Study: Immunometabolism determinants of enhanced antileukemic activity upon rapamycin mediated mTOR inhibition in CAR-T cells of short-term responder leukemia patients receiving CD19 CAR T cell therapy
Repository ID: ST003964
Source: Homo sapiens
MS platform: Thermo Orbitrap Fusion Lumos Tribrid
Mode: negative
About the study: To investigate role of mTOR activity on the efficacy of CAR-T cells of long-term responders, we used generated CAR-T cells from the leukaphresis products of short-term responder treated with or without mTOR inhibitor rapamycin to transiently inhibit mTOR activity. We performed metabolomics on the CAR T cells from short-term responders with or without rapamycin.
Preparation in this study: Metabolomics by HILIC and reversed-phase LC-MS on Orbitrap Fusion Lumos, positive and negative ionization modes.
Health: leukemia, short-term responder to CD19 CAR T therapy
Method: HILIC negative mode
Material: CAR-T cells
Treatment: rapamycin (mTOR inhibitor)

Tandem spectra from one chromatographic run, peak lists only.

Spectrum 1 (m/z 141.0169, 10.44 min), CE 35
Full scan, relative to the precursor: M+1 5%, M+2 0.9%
59.0136 ... 0.927 / 60.0169 ... 1.000

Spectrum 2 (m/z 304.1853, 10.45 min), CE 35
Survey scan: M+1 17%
59.0136 ... 1.000 / 124.1216 ... 0.045 / 141.0166 ... 0.593

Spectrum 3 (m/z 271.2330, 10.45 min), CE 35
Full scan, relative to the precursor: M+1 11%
124.1216 ... 1.000 / 125.1247 ... 0.011 / 271.2325 ... 0.017

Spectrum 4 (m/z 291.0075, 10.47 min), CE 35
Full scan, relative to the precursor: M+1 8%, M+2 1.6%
59.0136 ... 1.000 / 127.0009 ... 0.750 / 141.0166 ... 0.350

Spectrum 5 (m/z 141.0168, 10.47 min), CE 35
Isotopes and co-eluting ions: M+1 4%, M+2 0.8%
59.0136 ... 0.996 / 60.0169 ... 0.121 / 61.0178 ... 1.000

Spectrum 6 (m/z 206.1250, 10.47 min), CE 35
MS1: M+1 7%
41.9982 ... 0.015 / 59.0136 ... 0.069 / 124.1215 ... 1.000

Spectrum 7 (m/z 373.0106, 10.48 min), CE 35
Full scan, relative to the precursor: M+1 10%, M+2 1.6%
59.0136 ... 0.646 / 127.0009 ... 1.000 / 128.0042 ... 0.011 / 141.0166 ... 0.737 / 142.0200 ... 0.012 / 209.0039 ... 0.039
223.0195 ... 0.020

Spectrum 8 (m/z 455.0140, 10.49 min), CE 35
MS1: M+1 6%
59.0137 ... 0.460 / 127.0011 ... 0.986 / 128.0045 ... 0.012 / 141.0167 ... 1.000 / 142.0201 ... 0.018 / 209.0039 ... 0.115
223.0197 ... 0.072 / 291.0070 ... 0.059 / 305.0224 ... 0.017

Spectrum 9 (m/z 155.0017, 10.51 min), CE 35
59.0136 ... 1.000 / 73.0292 ... 0.090 / 76.9698 ... 0.017

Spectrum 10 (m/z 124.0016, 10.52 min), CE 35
41.9982 ... 1.000 / 59.0136 ... 0.032 / 79.9571 ... 0.080

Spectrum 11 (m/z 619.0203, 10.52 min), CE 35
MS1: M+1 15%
127.0009 ... 0.629 / 141.0166 ... 1.000 / 142.0199 ... 0.014 / 209.0038 ... 0.096 / 223.0195 ... 0.124 / 291.0071 ... 0.210
305.0227 ... 0.151 / 373.0097 ... 0.092 / 387.0255 ... 0.041

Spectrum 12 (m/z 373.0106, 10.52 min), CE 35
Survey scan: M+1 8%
59.0136 ... 0.722 / 60.0170 ... 0.125 / 83.0965 ... 0.048 / 127.0009 ... 1.000 / 128.0043 ... 0.437 / 129.0053 ... 0.058
139.8831 ... 0.046 / 141.0166 ... 0.532 / 142.0199 ... 0.463 / 246.9399 ... 0.047 / 365.3805 ... 0.046

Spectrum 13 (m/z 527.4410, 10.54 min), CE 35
116.9722 ... 1.000 / 141.0167 ... 0.250 / 261.0235 ... 0.090 / 280.9777 ... 0.173 / 376.8665 ... 0.084

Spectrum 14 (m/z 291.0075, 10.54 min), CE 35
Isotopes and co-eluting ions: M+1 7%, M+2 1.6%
59.0136 ... 1.000 / 127.0009 ... 0.846 / 141.0166 ... 0.401

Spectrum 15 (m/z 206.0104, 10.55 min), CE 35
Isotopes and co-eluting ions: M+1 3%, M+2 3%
41.9982 ... 0.010 / 59.0135 ... 0.026 / 64.9700 ... 0.013 / 79.9571 ... 0.533 / 80.9649 ... 0.013 / 106.9805 ... 0.010
124.0070 ... 1.000 / 124.1215 ... 0.195

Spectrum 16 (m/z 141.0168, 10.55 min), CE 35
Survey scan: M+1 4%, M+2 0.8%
59.0136 ... 1.000

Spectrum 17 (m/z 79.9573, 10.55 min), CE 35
49.3253 ... 0.041 / 50.7272 ... 0.058 / 54.5638 ... 0.036 / 55.3238 ... 0.039 / 55.7757 ... 0.042 / 56.3949 ... 0.037
56.3974 ... 0.037 / 59.5870 ... 0.040 / 59.8614 ... 0.041 / 67.4264 ... 0.035 / 79.9571 ... 1.000

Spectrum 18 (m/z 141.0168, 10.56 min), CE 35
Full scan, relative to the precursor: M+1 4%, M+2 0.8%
59.0135 ... 0.988 / 60.0169 ... 1.000

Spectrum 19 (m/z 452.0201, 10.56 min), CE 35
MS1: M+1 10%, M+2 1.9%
59.0136 ... 0.042 / 124.0071 ... 1.000 / 124.1215 ... 0.018 / 141.0166 ... 0.066 / 206.0100 ... 0.397 / 206.1246 ... 0.014
288.0134 ... 0.012

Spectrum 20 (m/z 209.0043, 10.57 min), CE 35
44.9979 ... 0.438 / 59.0136 ... 0.464 / 61.9881 ... 0.850 / 79.9571 ... 0.412 / 124.0071 ... 1.000 / 127.0010 ... 0.084
141.0168 ... 0.013

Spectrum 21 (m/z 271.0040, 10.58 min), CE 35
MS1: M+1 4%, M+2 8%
79.9571 ... 0.114 / 124.0070 ... 1.000

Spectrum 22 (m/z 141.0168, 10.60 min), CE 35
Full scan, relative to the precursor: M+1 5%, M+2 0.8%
40.0157 ... 0.012 / 41.9982 ... 0.015 / 44.9979 ... 0.069 / 57.0344 ... 0.017 / 59.0136 ... 1.000 / 60.0169 ... 0.123
61.0178 ... 0.985 / 61.9881 ... 0.079 / 71.0500 ... 0.014 / 78.0861 ... 0.011 / 83.0501 ... 0.014 / 87.0085 ... 0.014
97.0657 ... 0.014 / 99.0811 ... 0.018

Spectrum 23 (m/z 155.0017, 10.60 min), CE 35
59.0135 ... 1.000 / 73.0292 ... 0.011 / 76.9698 ... 0.018

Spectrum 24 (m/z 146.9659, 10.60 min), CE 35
61.9881 ... 1.000

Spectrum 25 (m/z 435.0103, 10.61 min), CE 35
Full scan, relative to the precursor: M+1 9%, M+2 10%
79.9571 ... 0.016 / 124.0070 ... 1.000 / 206.0100 ... 0.053 / 271.0034 ... 0.184

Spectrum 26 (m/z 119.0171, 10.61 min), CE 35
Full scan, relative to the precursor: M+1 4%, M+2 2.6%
59.0136 ... 1.000

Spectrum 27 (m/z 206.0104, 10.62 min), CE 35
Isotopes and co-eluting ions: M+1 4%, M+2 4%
59.0135 ... 0.031 / 64.9701 ... 0.014 / 79.9571 ... 0.493 / 80.9650 ... 0.012 / 106.9805 ... 0.013 / 124.0070 ... 1.000
124.1216 ... 0.104

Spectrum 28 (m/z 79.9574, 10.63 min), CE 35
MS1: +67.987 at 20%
47.6700 ... 0.125 / 50.7274 ... 0.179 / 56.9557 ... 0.152 / 65.6460 ... 0.146 / 67.1458 ... 0.147 / 67.6938 ... 0.146
74.6697 ... 0.138 / 79.9571 ... 1.000

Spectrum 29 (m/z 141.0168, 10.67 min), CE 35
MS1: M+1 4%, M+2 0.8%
59.0136 ... 1.000

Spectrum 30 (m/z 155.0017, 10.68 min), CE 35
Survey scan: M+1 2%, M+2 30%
59.0136 ... 1.000 / 76.9698 ... 0.018

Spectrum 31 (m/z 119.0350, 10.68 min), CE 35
59.0136 ... 1.000

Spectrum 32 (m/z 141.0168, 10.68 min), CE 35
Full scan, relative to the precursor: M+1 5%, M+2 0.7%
41.9982 ... 0.017 / 59.0136 ... 1.000 / 60.0169 ... 0.987

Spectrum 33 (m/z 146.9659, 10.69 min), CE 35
61.9881 ... 1.000

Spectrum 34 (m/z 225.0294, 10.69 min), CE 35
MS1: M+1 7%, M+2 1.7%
59.0136 ... 0.057 / 77.0544 ... 0.164 / 123.0029 ... 0.016 / 141.0133 ... 0.012 / 143.0260 ... 1.000

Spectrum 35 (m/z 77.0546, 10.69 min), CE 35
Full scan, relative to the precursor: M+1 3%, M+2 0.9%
50.7275 ... 0.011 / 59.0135 ... 1.000 / 77.0543 ... 0.939

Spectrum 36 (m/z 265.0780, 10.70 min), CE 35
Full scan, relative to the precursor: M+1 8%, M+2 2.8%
77.0543 ... 0.422 / 102.0273 ... 0.045 / 121.0441 ... 1.000 / 143.0261 ... 0.010

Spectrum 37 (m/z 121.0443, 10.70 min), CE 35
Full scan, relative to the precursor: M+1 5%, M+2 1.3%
77.0544 ... 0.335 / 78.0577 ... 1.000 / 103.0307 ... 0.059

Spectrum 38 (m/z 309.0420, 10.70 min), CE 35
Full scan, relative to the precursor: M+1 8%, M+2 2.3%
77.0543 ... 0.064 / 123.0029 ... 0.037 / 141.0134 ... 0.030 / 143.0259 ... 1.000 / 240.0478 ... 0.047 / 307.0293 ... 0.021
309.0416 ... 0.112

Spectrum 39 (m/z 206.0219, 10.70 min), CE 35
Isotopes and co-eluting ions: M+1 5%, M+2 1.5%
61.9881 ... 0.494 / 77.0543 ... 1.000 / 102.0273 ... 0.082 / 121.0441 ... 0.965 / 124.1215 ... 0.013

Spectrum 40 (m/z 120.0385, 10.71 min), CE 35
59.0136 ... 0.958 / 60.0169 ... 1.000 / 76.0481 ... 0.438 / 101.0210 ... 0.015 / 120.0379 ... 0.039

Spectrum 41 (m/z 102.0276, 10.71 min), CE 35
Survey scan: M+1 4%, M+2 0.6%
41.9982 ... 1.000 / 56.0249 ... 0.015 / 57.0312 ... 0.012 / 59.0135 ... 0.064 / 102.0273 ... 0.021

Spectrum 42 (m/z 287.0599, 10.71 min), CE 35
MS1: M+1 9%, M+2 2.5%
59.0136 ... 0.021 / 77.0544 ... 0.384 / 102.0273 ... 0.043 / 121.0441 ... 1.000 / 143.0260 ... 0.038

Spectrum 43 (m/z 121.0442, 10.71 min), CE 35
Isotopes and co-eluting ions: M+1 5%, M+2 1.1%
40.0065 ... 0.013 / 52.0077 ... 0.011 / 58.0493 ... 0.012 / 60.9290 ... 0.012 / 77.0543 ... 0.987 / 78.0576 ... 0.064
79.0585 ... 1.000 / 102.0273 ... 0.034 / 104.0315 ... 0.055

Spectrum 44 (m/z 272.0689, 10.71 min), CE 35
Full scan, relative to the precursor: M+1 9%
77.0543 ... 0.407 / 102.0273 ... 0.039 / 121.0441 ... 1.000 / 128.0350 ... 0.086

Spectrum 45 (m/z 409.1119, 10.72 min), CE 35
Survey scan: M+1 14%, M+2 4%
77.0543 ... 0.132 / 102.0273 ... 0.018 / 121.0441 ... 1.000 / 122.0474 ... 0.019 / 143.0260 ... 0.020 / 265.0775 ... 0.121
287.0594 ... 0.099

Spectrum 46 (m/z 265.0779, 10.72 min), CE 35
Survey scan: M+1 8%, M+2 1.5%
77.0543 ... 0.564 / 78.0577 ... 0.326 / 102.0274 ... 0.032 / 103.0307 ... 0.042 / 121.0441 ... 0.952 / 122.0475 ... 1.000
199.2226 ... 0.011

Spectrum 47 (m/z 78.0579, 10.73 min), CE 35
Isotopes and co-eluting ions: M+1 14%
47.6571 ... 0.074 / 52.0333 ... 0.082 / 56.6900 ... 0.082 / 58.3814 ... 0.078 / 59.4261 ... 0.083 / 60.0169 ... 0.233
69.1793 ... 0.105 / 78.0577 ... 1.000

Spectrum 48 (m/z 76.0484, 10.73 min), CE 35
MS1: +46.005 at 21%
47.8533 ... 0.181 / 50.7282 ... 0.397 / 51.9064 ... 0.201 / 54.1553 ... 0.208 / 60.9202 ... 0.200 / 62.9376 ... 0.193
63.5962 ... 0.174 / 66.3131 ... 0.199 / 76.0481 ... 1.000

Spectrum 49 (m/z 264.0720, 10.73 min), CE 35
76.0481 ... 0.132 / 77.0543 ... 0.497 / 102.0273 ... 0.047 / 120.0378 ... 0.293 / 121.0441 ... 1.000

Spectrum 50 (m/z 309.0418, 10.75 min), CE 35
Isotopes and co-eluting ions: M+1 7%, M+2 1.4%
61.9881 ... 0.053 / 75.8915 ... 0.029 / 77.0543 ... 0.061 / 78.0578 ... 0.043 / 123.0032 ... 0.040 / 124.0064 ... 0.037
142.0168 ... 0.042 / 143.0260 ... 1.000 / 144.0294 ... 0.924 / 145.0305 ... 0.030 / 159.0757 ... 0.028 / 167.8926 ... 0.033
226.2524 ... 0.037 / 241.0513 ... 0.085

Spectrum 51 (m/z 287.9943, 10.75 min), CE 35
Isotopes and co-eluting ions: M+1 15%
59.0135 ... 1.000 / 77.0543 ... 0.116 / 78.0577 ... 0.063 / 103.0306 ... 0.014 / 121.0441 ... 0.252 / 122.0474 ... 0.220
143.9517 ... 0.040 / 203.9724 ... 0.030 / 227.9729 ... 0.029

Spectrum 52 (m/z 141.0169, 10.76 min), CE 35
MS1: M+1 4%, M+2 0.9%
59.0136 ... 1.000

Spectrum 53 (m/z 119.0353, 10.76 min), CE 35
59.0136 ... 1.000

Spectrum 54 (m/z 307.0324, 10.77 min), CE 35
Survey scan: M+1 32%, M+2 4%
59.0135 ... 0.013 / 77.0543 ... 0.040 / 121.0441 ... 0.013 / 141.0134 ... 0.011 / 143.0260 ... 1.000 / 225.0291 ... 0.163

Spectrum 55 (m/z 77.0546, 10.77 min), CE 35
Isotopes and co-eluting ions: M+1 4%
50.7272 ... 0.013 / 59.0135 ... 1.000 / 71.1971 ... 0.011 / 77.0543 ... 0.908

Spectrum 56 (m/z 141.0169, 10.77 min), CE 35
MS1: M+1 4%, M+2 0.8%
41.9982 ... 0.026 / 59.0136 ... 1.000 / 60.0169 ... 0.965

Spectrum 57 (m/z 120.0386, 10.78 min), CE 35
59.0136 ... 1.000 / 60.0169 ... 0.980 / 76.0480 ... 0.132 / 120.0378 ... 0.012

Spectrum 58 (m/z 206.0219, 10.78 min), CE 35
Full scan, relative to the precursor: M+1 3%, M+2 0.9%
61.9881 ... 0.488 / 77.0544 ... 1.000 / 79.9572 ... 0.016 / 102.0273 ... 0.075 / 121.0441 ... 0.889 / 124.0071 ... 0.042
124.1216 ... 0.040

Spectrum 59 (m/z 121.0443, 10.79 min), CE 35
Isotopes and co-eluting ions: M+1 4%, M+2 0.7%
59.0136 ... 0.070 / 61.0178 ... 0.060 / 77.0543 ... 1.000 / 102.0273 ... 0.045 / 121.0441 ... 0.105

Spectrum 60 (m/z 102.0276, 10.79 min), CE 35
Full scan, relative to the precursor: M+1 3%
41.9982 ... 1.000 / 59.0136 ... 0.063
